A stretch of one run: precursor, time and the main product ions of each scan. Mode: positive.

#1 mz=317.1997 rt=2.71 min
strong (>30%): 105.0421
medium (5-30%): 79.0220 81.0373 91.0233 93.0402 103.0249 107.0577 121.0746 135.0917 145.0793 148.0533 163.0904
weak (<5%): 106.0456 117.0432 119.0571 122.0724 171.0962 317.1990

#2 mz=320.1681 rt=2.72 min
strong (>30%): 105.0419
medium (5-30%): 79.0222 93.0402 103.0253 106.0456 121.0751 135.0926 148.0529 163.0906
weak (<5%): 91.0239 95.0563 107.0575 119.0592 122.0726 130.0410 145.0784

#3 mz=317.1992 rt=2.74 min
strong (>30%): 105.0418
medium (5-30%): 79.0221 93.0400 103.0259 121.0757 135.0930 148.0531 163.0907
weak (<5%): 81.0379 91.0238 95.0557 106.0464 107.0576 119.0593 122.0709 130.0410 145.0786

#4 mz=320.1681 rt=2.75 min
strong (>30%): 105.0419
medium (5-30%): 79.0223 93.0400 103.0258 106.0454 107.0575 121.0754 135.0928 148.0532 163.0904
weak (<5%): 81.0385 91.0244 95.0559 119.0592 122.0720 130.0404 145.0779

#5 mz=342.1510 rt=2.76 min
strong (>30%): 342.1504
medium (5-30%): 93.0387 105.0037 105.0419 119.0601 131.0599 141.0459 143.0623 145.0777 151.0939 322.1373 340.1490

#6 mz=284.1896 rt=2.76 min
strong (>30%): 79.0225 93.0399 105.0419 121.0760 135.0931 163.0905
medium (5-30%): 81.0378 88.9839 91.0236 95.0560 103.0257 106.0460 107.0577 119.0591 122.0754 137.1082 145.0785 164.0946

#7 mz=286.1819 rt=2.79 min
strong (>30%): 79.0222 93.0404 105.0418 121.0754 135.0926 163.0908
medium (5-30%): 81.0386 88.9847 91.0242 95.0562 107.0579 119.0597 121.0393 122.0779 137.1078 145.0780 156.1173 164.0939

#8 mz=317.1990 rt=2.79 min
strong (>30%): 105.0418
medium (5-30%): 79.0225 93.0401 103.0258 121.0750 135.0926 148.0536 163.0910
weak (<5%): 81.0379 88.9849 91.0243 95.0563 106.0452 107.0581 119.0591 122.0712 130.0405 145.0774

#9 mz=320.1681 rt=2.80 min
strong (>30%): 105.0419
medium (5-30%): 79.0222 93.0401 103.0260 106.0456 121.0753 135.0926 148.0530 163.0907
weak (<5%): 81.0385 91.0245 95.0558 107.0577 119.0597 122.0733 130.0414 145.0786

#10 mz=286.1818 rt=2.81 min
strong (>30%): 79.0221 93.0402 121.0752 135.0928 163.0906
medium (5-30%): 81.0384 88.0817 88.9850 91.0239 95.0561 105.0415 107.0578 119.0598 121.0396 122.0783 137.1096 145.0778 156.1158

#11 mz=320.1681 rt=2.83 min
strong (>30%): 105.0419
medium (5-30%): 79.0223 93.0403 103.0261 106.0457 107.0576 121.0754 135.0928 148.0530 163.0907
weak (<5%): 91.0239 95.0562 119.0595 122.0722 130.0409 145.0780

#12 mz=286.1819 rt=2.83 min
strong (>30%): 79.0224 93.0401 121.0755 135.0928 163.0908
medium (5-30%): 81.0387 88.0821 88.9851 91.0245 95.0560 105.0416 107.0579 119.0595 122.0783 137.1086 145.0777 156.1167 164.0940

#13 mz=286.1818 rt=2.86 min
strong (>30%): 79.0222 93.0403 121.0751 135.0928 163.0907
medium (5-30%): 71.0517 81.0382 88.0815 88.9845 91.0242 95.0558 105.0419 107.0577 119.0595 122.0784 145.0792 156.1167 164.0941

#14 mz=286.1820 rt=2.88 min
strong (>30%): 79.0223 93.0402 121.0753 135.0928 163.0907
medium (5-30%): 71.0523 81.0380 88.0815 88.9844 91.0243 95.0564 105.0419 107.0576 119.0591 122.0782 137.1084 145.0786 156.1170

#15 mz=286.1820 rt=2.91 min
strong (>30%): 79.0221 93.0399 119.0591 121.0751 135.0923 163.0909
medium (5-30%): 71.0519 81.0383 88.0822 88.9846 91.0241 94.0443 95.0563 105.0418 107.0581 117.0430 145.0782 156.1161

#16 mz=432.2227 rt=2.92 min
strong (>30%): 432.2230
weak (<5%): 159.0947 173.1085 396.2056 429.3022

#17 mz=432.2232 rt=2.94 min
strong (>30%): 432.2227
weak (<5%): 81.0368 105.0411 109.0712 129.0440 135.0603 171.0987 206.0927 337.2019 429.3039

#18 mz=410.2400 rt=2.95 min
strong (>30%): 155.0041 172.0317
medium (5-30%): 91.0240 123.0919 136.0519 154.0192 156.0099 157.0017 173.0360 174.0281 189.1434 378.2103 408.2423
weak (<5%): 95.0569 107.0563 118.0373 210.9724 330.1965

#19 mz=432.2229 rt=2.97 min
strong (>30%): 432.2216
weak (<5%): 105.0394 109.0729 142.0591 174.0270 183.1023 197.0736 319.1906 406.1721

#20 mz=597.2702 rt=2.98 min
strong (>30%): 386.1791 414.1749 432.1865 565.2436 566.2472
medium (5-30%): 281.1142 344.1659 372.1652 387.1840 388.1946 415.1792 433.1936 523.2371 524.2404 535.1954 536.1984 550.2156 567.2472

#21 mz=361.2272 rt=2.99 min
strong (>30%): 361.2270
medium (5-30%): 95.0549 105.0414 119.0613 133.0760 147.0967 152.9442 156.0698 157.0820 159.0945 166.1031 359.2238

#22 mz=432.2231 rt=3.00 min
strong (>30%): 432.2224
weak (<5%): 105.0405 119.0597 137.9984 380.2513 429.3120

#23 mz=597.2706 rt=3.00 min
strong (>30%): 386.1811 414.1736 432.1870 565.2449 566.2509
medium (5-30%): 178.0288 281.1150 371.1589 372.1618 387.1787 388.1962 415.1788 433.1875 505.2168 523.2343 536.1981 550.2219 567.2505

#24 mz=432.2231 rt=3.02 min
strong (>30%): 432.2226
medium (5-30%): 429.3120
weak (<5%): 105.0420 129.0463 155.0665 199.0997 337.1906 406.1687

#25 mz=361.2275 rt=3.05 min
strong (>30%): 361.2268
medium (5-30%): 131.0629 135.0936 144.0577 359.2347
weak (<5%): 81.0386 93.0404 133.0772 135.0544 137.0359 249.1372 301.1291

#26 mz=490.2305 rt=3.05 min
strong (>30%): 490.2299
weak (<5%): 95.0548 162.0079 177.0356 215.0108 232.0423 239.2192 292.2510 313.2656

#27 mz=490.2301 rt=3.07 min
strong (>30%): 490.2300
weak (<5%): 215.0118

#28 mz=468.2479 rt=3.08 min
strong (>30%): 177.0350 213.0149 230.0421
medium (5-30%): 149.0376 150.0681 185.0169 194.0622 212.0312 214.0196 215.0119 231.0469 232.0395 436.2178
weak (<5%): 134.0383 152.9874 178.0428 207.1564 216.0146

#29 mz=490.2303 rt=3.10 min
strong (>30%): 490.2303
weak (<5%): 121.0381 215.0132 292.2490

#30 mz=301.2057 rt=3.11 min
strong (>30%): 91.0241 105.0421 117.0440 119.0597 129.0447 131.0614 132.0663 133.0768 143.0616 145.0785 157.0789 159.0944 171.0964 173.1133 185.1142 213.1463
medium (5-30%): 93.0393 155.0640

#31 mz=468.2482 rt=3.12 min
strong (>30%): 177.0350 213.0149 230.0425
medium (5-30%): 119.0591 148.0535 149.0349 150.0705 166.0659 178.0401 185.0173 194.0654 212.0296 214.0191 215.0123 232.0379 436.2193
weak (<5%): 118.0386 131.0614

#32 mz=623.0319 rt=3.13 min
strong (>30%): 477.9859 540.0044 558.0157 623.0317
medium (5-30%): 289.9323 331.9449 351.9517 393.9647 413.9721 415.9678 455.9836 457.9790 475.9905 541.0072
weak (<5%): 269.9244 290.9160 333.9409 478.9833

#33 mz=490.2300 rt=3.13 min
strong (>30%): 490.2298
weak (<5%): 162.0081 215.0126 232.0406 487.3189

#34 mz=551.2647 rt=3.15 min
strong (>30%): 551.2626
medium (5-30%): 292.1719 450.2154 451.2181 480.2507 490.2285 506.2451 507.2721 509.2511 523.2670 536.2424
weak (<5%): 463.2440 507.2374 508.2722 522.2224 524.2680 534.2406 535.2399

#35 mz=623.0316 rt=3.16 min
strong (>30%): 477.9864 540.0042 623.0316
medium (5-30%): 289.9326 331.9444 351.9518 353.9478 393.9646 413.9713 415.9677 455.9831 457.9787 475.9903 541.0081 558.0159
weak (<5%): 269.9239 291.9263 478.9845

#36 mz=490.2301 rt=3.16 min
strong (>30%): 490.2292
weak (<5%): 319.0897 359.2141 488.2171 488.3061

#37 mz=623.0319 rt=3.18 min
strong (>30%): 477.9854 540.0042 623.0316
medium (5-30%): 289.9327 331.9451 351.9529 393.9646 413.9720 415.9662 455.9841 457.9807 475.9901 541.0060 558.0154
weak (<5%): 269.9249 353.9479 373.9575 478.9834

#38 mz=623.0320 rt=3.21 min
strong (>30%): 477.9856 540.0045 558.0149 623.0314
medium (5-30%): 289.9322 331.9446 351.9516 393.9645 413.9718 415.9661 455.9836 457.9785 475.9901 541.0069
weak (<5%): 333.9404 353.9479 373.9571 559.0171

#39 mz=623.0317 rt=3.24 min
strong (>30%): 477.9861 540.0044 623.0316
medium (5-30%): 289.9317 331.9445 351.9514 393.9643 413.9715 415.9674 455.9833 457.9790 475.9898 541.0067 558.0154
weak (<5%): 269.9253 290.9145 291.9277 353.9474

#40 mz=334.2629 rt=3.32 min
strong (>30%): 334.2618
medium (5-30%): 98.0310 116.0441
weak (<5%): 83.0530 91.0229 97.0708 105.0417 107.0557 111.0891 119.0590 123.0908 145.0844 147.0982 185.1111 319.2163

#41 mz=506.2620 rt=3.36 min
strong (>30%): 506.2612
weak (<5%): 127.0106 164.0455 171.0428 259.1049 306.2319 319.1619 381.1839 392.2709 421.2142 442.2904 448.2542 470.2861 471.2932 503.3314 504.2478 504.3997

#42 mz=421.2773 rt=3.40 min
strong (>30%): 421.2776
medium (5-30%): 419.2713
weak (<5%): 105.0415 168.0365 169.0205

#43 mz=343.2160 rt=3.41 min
strong (>30%): 343.2150
medium (5-30%): 91.0249 95.0555 107.0583 109.0733 117.0454 121.0762 133.0771 135.0567 135.0945 143.0564 145.0789 155.0632 159.0941 173.1101 297.1881 316.2172 341.2539

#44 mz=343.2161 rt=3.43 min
strong (>30%): 343.2157
medium (5-30%): 79.0214 91.0246 93.0399 95.0574 105.0424 107.0581 109.0730 117.0423 119.0590 121.0742 131.0612 145.0771 149.1092 159.0958 341.2592
weak (<5%): 171.0993 187.0975

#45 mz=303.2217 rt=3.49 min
strong (>30%): 91.0242 93.0409 95.0558 105.0423 117.0436 119.0593 131.0612 133.0767 145.0780 147.0939 157.0793 159.0956 161.1108 173.1115
medium (5-30%): 107.0576 129.0449 143.0629 171.0963

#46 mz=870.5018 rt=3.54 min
strong (>30%): 870.5033
medium (5-30%): 757.4196 758.4196
weak (<5%): 268.0835 385.1976 549.3119 639.4123 743.4008 759.4153

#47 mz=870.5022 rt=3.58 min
strong (>30%): 870.5023
medium (5-30%): 757.4164 758.4225
weak (<5%): 315.1544 333.1610 377.2249 385.2036 429.1574 517.3450 518.3531 743.3988 759.4227 762.4211

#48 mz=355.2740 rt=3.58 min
strong (>30%): 137.0361 355.2738
medium (5-30%): 105.0417 111.0168 119.0583 138.0393 161.0747 175.0910 203.1609 231.1594 249.1688 277.1659
weak (<5%): 121.0766 135.0914 147.0592 147.0941 163.0904 213.1447

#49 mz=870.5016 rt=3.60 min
strong (>30%): 870.5032
medium (5-30%): 315.1537 757.4169 758.4210
weak (<5%): 316.1590 333.1652 334.1629 377.2207 382.2665 383.2680 385.2228 494.2950 512.3030 513.3146 517.3483 743.3963 759.4236 868.4529

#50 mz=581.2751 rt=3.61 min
strong (>30%): 549.2477 550.2534
medium (5-30%): 476.2189 477.2226 478.2290 534.2488 551.2584
weak (<5%): 302.1493 315.1526 400.1939 448.2195 449.2271 489.2293 521.2542 553.2495 565.2829 568.2635 579.3575

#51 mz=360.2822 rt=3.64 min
strong (>30%): 105.0419
medium (5-30%): 106.0455 122.0707 148.0529 328.2542 329.2575
weak (<5%): 81.0381 95.0561 103.0261 109.0738 120.0551 123.0907 130.0404 133.0770 189.1450 190.1041 204.1209 218.1378

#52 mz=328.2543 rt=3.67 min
strong (>30%): 105.0418
medium (5-30%): 106.0454 122.0708 148.0533 294.2679 328.2531
weak (<5%): 79.0221 81.0383 95.0561 103.0258 109.0738 123.0908 130.0405 133.0767 189.1449 190.1037 204.1208 295.2709

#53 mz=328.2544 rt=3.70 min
strong (>30%): 105.0417 294.2680
medium (5-30%): 71.0519 81.0382 88.0814 95.0559 106.0454 109.0738 122.0704 123.0912 133.0769 148.0529 156.1166 170.1337 184.1504 189.1452 295.2713 328.2542

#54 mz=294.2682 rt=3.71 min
strong (>30%): 88.0815 95.0557 109.0735 156.1163 170.1337 184.1502 294.2677
medium (5-30%): 71.0518 81.0383 123.0906 147.0945 165.1420 189.1459 196.1519 198.1673 212.1841 224.1833 252.2533

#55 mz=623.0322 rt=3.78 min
strong (>30%): 477.9864 540.0043 623.0319
medium (5-30%): 289.9317 331.9453 351.9521 393.9643 413.9714 415.9675 455.9827 457.9785 475.9893 541.0076 558.0152
weak (<5%): 353.9466 478.9854 605.2397

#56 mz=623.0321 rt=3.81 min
strong (>30%): 540.0043 623.0314
medium (5-30%): 289.9308 331.9451 351.9519 393.9641 413.9709 415.9670 455.9834 475.9900 477.9863 541.0063 558.0158
weak (<5%): 457.9793

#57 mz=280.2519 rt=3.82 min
strong (>30%): 81.0384 83.0542 95.0561 105.0419 109.0740 119.0595 133.0774 147.0947
medium (5-30%): 91.0238 93.0400 97.0718 107.0578 121.0755 123.0909 135.0934 149.1105 161.1111 245.2119

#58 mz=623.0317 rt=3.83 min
strong (>30%): 477.9855 540.0041 623.0315
medium (5-30%): 331.9446 351.9509 393.9649 413.9712 415.9680 455.9839 475.9904 541.0071 558.0154
weak (<5%): 289.9314 345.2317 457.9780 478.9864

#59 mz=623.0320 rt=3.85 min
strong (>30%): 540.0040 623.0314
medium (5-30%): 331.9457 351.9516 393.9647 413.9716 415.9672 455.9827 475.9904 477.9858 541.0074 558.0146
weak (<5%): 289.9320 457.9790 478.9851

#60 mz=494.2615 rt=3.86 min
strong (>30%): 494.2610
medium (5-30%): 149.0365 278.1964 426.2557 462.2343
weak (<5%): 166.0651 181.0646 188.0500 221.0604 260.1838 279.2011 314.1990 408.2447 427.2594 428.2722 458.2802 463.2386 464.2321

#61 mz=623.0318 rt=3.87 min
strong (>30%): 477.9858 540.0043 558.0157 623.0314
medium (5-30%): 289.9314 331.9452 351.9528 393.9647 413.9713 415.9663 455.9830 457.9795 475.9914 541.0067
weak (<5%): 269.9245 353.9482 395.9621 478.9860

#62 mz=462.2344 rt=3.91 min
strong (>30%): 462.2345
medium (5-30%): 278.1976
weak (<5%): 105.0411 133.0625 148.0547 149.0373 155.0056 166.0644 167.0654 188.0484 189.0337 190.1396 260.1866 279.2003 336.2610 408.2470 426.2570 460.2566

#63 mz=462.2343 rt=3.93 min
strong (>30%): 462.2341
medium (5-30%): 278.1965
weak (<5%): 103.0254 105.0426 121.0762 149.0385 166.0671 188.0481 189.0336 190.0351 220.0826 260.1873 279.1997 336.2649 382.2288 426.2534 460.1630 460.2570

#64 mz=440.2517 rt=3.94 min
strong (>30%): 148.0526 149.0375 166.0201 166.0665 184.0341
medium (5-30%): 103.0269 120.0547 121.0387 131.0235 141.0308 150.0404 167.0047 168.0171 185.0176 186.0302 386.2643 408.2205 440.2521

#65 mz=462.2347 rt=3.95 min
strong (>30%): 462.2336
medium (5-30%): 278.1971
weak (<5%): 89.0299 105.0432 123.0192 148.0535 149.0379 167.0498 189.0332 190.1417 220.0804 260.1851 279.2007 336.2594 426.2545 459.1746 460.1644 460.2554

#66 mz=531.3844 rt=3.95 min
strong (>30%): 529.3387 531.3848

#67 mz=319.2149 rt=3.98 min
strong (>30%): 105.0418 106.0452 319.2140
medium (5-30%): 79.0220 103.0259 104.0284 105.0176 119.0602 149.0563 191.1101 317.2552
weak (<5%): 107.0588 117.0439 122.0717 148.0551 198.9875 204.1198 205.1241

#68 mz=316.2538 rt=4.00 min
strong (>30%): 105.0419
medium (5-30%): 106.0456 122.0705 148.0530 316.2536
weak (<5%): 79.0218 103.0262 190.1037 204.1218

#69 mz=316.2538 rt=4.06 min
strong (>30%): 105.0418
medium (5-30%): 106.0454 122.0706 148.0530 316.2531
weak (<5%): 79.0222 103.0258 190.1038 204.1205

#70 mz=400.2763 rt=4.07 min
strong (>30%): 400.2758
weak (<5%): 206.0963 398.2634

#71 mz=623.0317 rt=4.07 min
strong (>30%): 477.9854 540.0037 623.0312
medium (5-30%): 331.9450 347.1875 351.9515 393.9639 413.9716 415.9664 452.2172 455.9835 475.9901 477.2242 521.2171 536.2393 541.0073 558.0146 608.2623

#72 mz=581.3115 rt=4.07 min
strong (>30%): 581.3113
medium (5-30%): 494.2643 549.2494 553.2791
weak (<5%): 317.1699 335.1809 421.2335 422.2377 476.2179 479.2394 493.2573 495.2668 507.2722 508.2823 550.2509 551.2578 552.2715 554.2835

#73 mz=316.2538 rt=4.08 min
strong (>30%): 105.0419
medium (5-30%): 106.0456 122.0708 148.0530 316.2535
weak (<5%): 79.0222 103.0263 190.1041 204.1214 218.1376

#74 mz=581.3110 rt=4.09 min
strong (>30%): 581.3116
medium (5-30%): 494.2645 549.2477 550.2520 553.2805
weak (<5%): 317.1679 335.1819 421.2342 422.2369 476.2176 477.2230 479.2400 493.2570 495.2690 507.2734 551.2558 552.2736 554.2805

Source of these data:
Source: Lyngbya sp.
MS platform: impact HD
Material: cyanobacterial biomass
Latitude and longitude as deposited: 5.89 N, 162.10 W
Setting: Palmyra Atoll
Extract: dichloromethane-methanol (2:1)
Data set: Moorena bouillonii extracts
MassIVE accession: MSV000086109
